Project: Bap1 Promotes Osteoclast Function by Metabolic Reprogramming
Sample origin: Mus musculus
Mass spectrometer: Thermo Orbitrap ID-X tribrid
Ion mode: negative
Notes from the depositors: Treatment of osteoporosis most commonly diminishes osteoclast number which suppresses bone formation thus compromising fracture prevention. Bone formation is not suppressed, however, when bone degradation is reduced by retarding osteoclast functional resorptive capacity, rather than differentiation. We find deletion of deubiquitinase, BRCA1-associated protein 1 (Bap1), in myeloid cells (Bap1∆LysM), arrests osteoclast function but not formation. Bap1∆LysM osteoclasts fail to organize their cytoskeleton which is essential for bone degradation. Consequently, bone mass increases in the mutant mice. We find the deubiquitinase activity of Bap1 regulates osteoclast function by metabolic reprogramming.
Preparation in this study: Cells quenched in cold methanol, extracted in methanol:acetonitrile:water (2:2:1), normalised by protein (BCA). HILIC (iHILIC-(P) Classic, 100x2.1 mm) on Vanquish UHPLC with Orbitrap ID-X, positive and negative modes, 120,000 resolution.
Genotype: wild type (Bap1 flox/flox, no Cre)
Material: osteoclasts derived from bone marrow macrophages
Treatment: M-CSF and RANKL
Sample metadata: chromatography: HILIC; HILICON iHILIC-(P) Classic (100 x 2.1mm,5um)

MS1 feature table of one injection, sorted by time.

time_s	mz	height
347	93.009	3.0e4
347	493.110	2.0e4
347	82.041	7.6e3
347	173.003	6.6e3
347	136.040	5.2e3
347	106.041	4.9e3
347	77.014	3.4e3
347	257.240	3.0e3
347	133.041	2.9e3
347	143.108	2.6e3
349	386.240	3.0e4
349	188.056	2.9e4
349	653.141	2.1e4
349	328.058	1.5e4
349	271.061	7.7e3
349	293.043	5.4e3
349	144.067	3.0e3
349	295.094	2.9e3
349	135.971	2.3e3
349	205.072	2.1e3
350	272.089	2.7e4
350	315.081	2.5e4
350	613.160	2.1e4
350	146.042	2.0e4
350	275.088	1.5e4
350	288.066	7.0e3
350	76.519	4.4e3
350	125.018	4.0e3
350	143.071	3.7e3
350	173.045	3.3e3
350	215.056	1.7e3
352	306.087	1.4e4
352	85.029	6.2e3
352	76.520	4.3e3
352	254.079	3.7e3
354	88.042	3.5e4
354	146.050	2.2e4
354	147.043	1.8e4
354	146.051	1.3e4
354	386.242	1.2e4
